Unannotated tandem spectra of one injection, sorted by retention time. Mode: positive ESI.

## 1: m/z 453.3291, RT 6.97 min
123.0159:5 133.0773:5 135.0594:5 177.0687:5 184.8702:7 187.0173:100 188.0232:12 193.0641:5 193.0995:5 197.0598:5 205.0288:7 226.2004:7 227.2009:6 407.1953:6 451.2252:5 453.3302:16

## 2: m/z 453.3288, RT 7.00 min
111.0895:5 187.0171:100 188.0192:18 191.0827:5 191.1577:5 205.0290:8 209.0625:5 209.1697:5 223.0750:5 226.2023:11 293.1197:5 451.2210:6 453.3319:12

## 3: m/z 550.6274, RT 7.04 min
123.0144:2 197.0572:2 298.3373:4 299.3370:2 494.0017:2 550.6264:100

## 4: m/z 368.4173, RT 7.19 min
137.0320:3 165.0278:2 183.0442:2 195.0801:2 209.0534:2 223.0790:3 235.1128:3 237.0989:3 366.3703:2 368.4172:100

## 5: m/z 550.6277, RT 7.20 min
95.0557:2 123.0140:3 197.0586:2 298.3356:5 307.1421:3 489.2772:2 548.0430:3 550.6271:100

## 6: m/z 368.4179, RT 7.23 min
88.0435:3 102.0618:4 151.0518:2 179.0475:4 181.0645:3 183.0441:3 209.0595:3 237.0909:4 284.2780:2 285.9969:2 324.3189:3 368.4163:100

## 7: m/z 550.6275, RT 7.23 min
123.0174:3 135.0531:2 237.0904:2 269.1243:2 298.3352:3 399.2354:2 548.0500:3 550.6266:100

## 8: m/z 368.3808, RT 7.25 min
88.0446:3 102.0626:2 121.0734:2 122.0462:1 123.0166:3 124.9958:2 179.0479:1 183.0409:2 200.1830:2 209.0593:2 237.0983:2 284.2833:2 368.3804:100

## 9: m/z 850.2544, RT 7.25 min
149.0224:6 223.0481:16 225.0302:8 239.0806:6 266.9866:7 281.0378:9 284.9981:15 297.0720:13 299.0504:42 300.0518:9 341.0103:9 342.0072:4 355.0612:100 356.0620:34 357.0611:19 358.0620:4 359.0211:36 360.0211:13 361.0211:4 371.0934:38 372.0945:12 373.0843:12 415.0312:5 429.0826:23 430.0864:8 431.0818:7 445.1137:9 503.1094:4

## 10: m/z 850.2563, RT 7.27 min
149.0228:4 167.0332:8 223.0463:22 224.0466:6 225.0282:8 239.0787:7 281.0378:11 284.9983:21 285.9976:5 297.0741:8 299.0509:36 300.0513:8 301.0536:6 341.0099:7 355.0612:100 356.0621:33 357.0587:21 359.0214:36 360.0227:8 361.0208:6 371.0919:40 372.0937:14 373.0873:10 429.0839:29 430.0858:16 431.0813:7 445.1133:12 446.1158:5

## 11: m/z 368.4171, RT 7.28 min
123.0154:4 183.0449:3 237.0959:3 366.3621:3 368.4167:100

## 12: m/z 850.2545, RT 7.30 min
149.0227:5 167.0334:7 223.0474:23 224.0480:5 225.0268:7 239.0805:5 266.9849:5 281.0392:8 284.9986:18 297.0699:10 299.0497:41 300.0515:11 301.0473:8 341.0080:12 355.0615:100 356.0617:38 357.0611:17 359.0199:34 360.0222:11 361.0173:8 371.0933:40 372.0932:13 373.0854:9 415.0320:5 429.0827:26 430.0838:9 431.0791:7 445.1145:10

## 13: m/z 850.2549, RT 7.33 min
149.0226:8 167.0355:5 223.0472:24 224.0465:5 225.0319:7 281.0398:9 284.9994:18 297.0664:10 299.0496:30 300.0507:11 301.0462:7 341.0027:11 342.0043:7 355.0601:100 356.0609:28 357.0604:23 359.0179:23 360.0164:12 361.0235:10 371.0904:26 372.0941:11 373.0778:14 374.0812:5 429.0865:37 430.0847:11 431.0816:7 445.1145:14 446.1150:7

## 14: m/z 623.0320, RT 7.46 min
287.9346:4 289.9316:5 290.9169:4 331.9442:10 351.9515:7 353.9472:4 373.9564:4 393.9638:17 395.9596:4 413.9709:10 415.9667:9 455.9825:14 457.9788:4 475.9901:17 477.9853:30 540.0038:75 541.0068:8 558.0139:24 559.0173:3 623.0313:100

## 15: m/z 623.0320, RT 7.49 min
269.9225:3 289.9313:6 331.9447:9 351.9511:6 353.9449:4 373.9567:4 393.9641:19 395.9602:4 413.9713:11 415.9663:10 455.9829:16 457.9794:5 475.9903:17 477.9855:28 540.0041:79 541.0063:9 558.0150:23 559.0175:3 623.0321:100

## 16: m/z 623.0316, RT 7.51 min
269.9238:4 287.9343:5 289.9313:6 331.9441:11 351.9510:8 353.9473:4 373.9567:4 393.9629:17 395.9598:3 413.9699:11 415.9669:12 455.9836:17 457.9790:4 475.9899:18 477.9865:33 478.9860:4 540.0039:81 541.0067:9 558.0150:28 623.0319:100

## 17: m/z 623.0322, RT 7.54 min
269.9241:4 289.9313:6 331.9451:9 351.9513:7 353.9462:4 373.9582:4 393.9636:18 413.9708:11 415.9671:11 455.9834:16 457.9779:5 475.9911:16 477.9855:31 478.9806:4 540.0042:77 541.0056:10 558.0154:26 623.0313:100

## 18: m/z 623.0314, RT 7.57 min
125.9662:4 269.9239:5 289.9315:6 290.9156:5 311.9358:4 329.9481:4 331.9438:12 333.9410:4 351.9507:7 353.9455:5 373.9571:4 393.9644:20 395.9588:6 413.9703:15 415.9669:14 455.9833:18 457.9783:5 475.9914:19 477.9857:36 478.9842:6 540.0040:87 541.0056:11 558.0152:28 559.0206:4 623.0317:100

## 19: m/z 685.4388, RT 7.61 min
179.0444:3 181.0637:4 311.2835:6 682.6359:4 683.2769:3 683.4305:5 683.5497:3 683.5887:3 685.4354:100

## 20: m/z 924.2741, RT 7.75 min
149.0220:6 167.0332:6 223.0466:16 225.0274:10 239.0791:6 281.0388:7 284.9976:15 297.0707:8 298.0757:4 299.0512:28 300.0510:7 341.0081:7 342.0094:4 355.0615:100 356.0628:33 357.0600:19 358.0598:4 359.0202:34 360.0195:11 371.0926:48 372.0929:16 373.0876:9 429.0854:36 430.0858:14 431.0847:8 445.1132:13 446.1138:6 447.1109:5

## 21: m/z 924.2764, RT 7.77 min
149.0226:4 223.0470:19 239.0803:3 281.0370:12 282.0414:4 284.9987:12 286.0009:4 286.9973:4 297.0719:15 299.0508:32 300.0554:4 341.0061:13 355.0621:100 356.0592:31 357.0627:14 358.0593:7 359.0197:38 360.0194:10 361.0179:7 371.0938:39 372.0941:16 373.0909:8 415.0296:4 429.0826:35 430.0861:13 431.0754:7 445.1090:13 446.1183:4

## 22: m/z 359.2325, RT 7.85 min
119.0582:5 197.0598:5 268.2851:5 357.1883:6 357.2585:5 359.2329:100

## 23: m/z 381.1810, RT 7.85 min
123.0151:77 124.0215:58 165.0284:50 179.0483:45 181.0626:42 193.0623:73 209.0619:64 223.0766:67 235.1136:45 237.0968:57 251.0828:49 293.1624:42 307.1424:67 321.1548:87 323.1369:52 379.1696:45 379.2014:57 381.1789:100

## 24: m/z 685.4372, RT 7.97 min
685.4370:100 685.5483:1 685.6018:1

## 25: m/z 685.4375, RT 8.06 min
685.4372:100

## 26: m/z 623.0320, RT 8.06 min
287.9352:4 289.9311:4 331.9427:7 351.9524:8 393.9642:18 413.9718:11 415.9660:10 455.9840:10 457.9789:5 475.9925:14 477.9854:28 540.0045:72 541.0062:9 558.0160:26 623.0314:100

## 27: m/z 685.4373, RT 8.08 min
685.4374:100

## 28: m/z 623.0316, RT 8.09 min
289.9340:4 291.9265:4 331.9458:9 351.9503:7 353.9459:5 373.9560:4 393.9641:17 395.9612:5 413.9704:10 415.9660:9 455.9814:16 457.9789:4 475.9887:18 477.9846:26 540.0035:83 541.0063:9 558.0157:25 623.0314:100

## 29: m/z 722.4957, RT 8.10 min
439.1970:3 495.2625:12 496.2657:4 551.3271:14 552.3289:5 607.3922:11 608.3922:4 663.4525:7 664.4586:3 685.4371:100 686.4405:23

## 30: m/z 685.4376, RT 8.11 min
685.4371:100

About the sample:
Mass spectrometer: impact HD
Sample: run type: blank
Dataset: Moorena bouillonii extracts
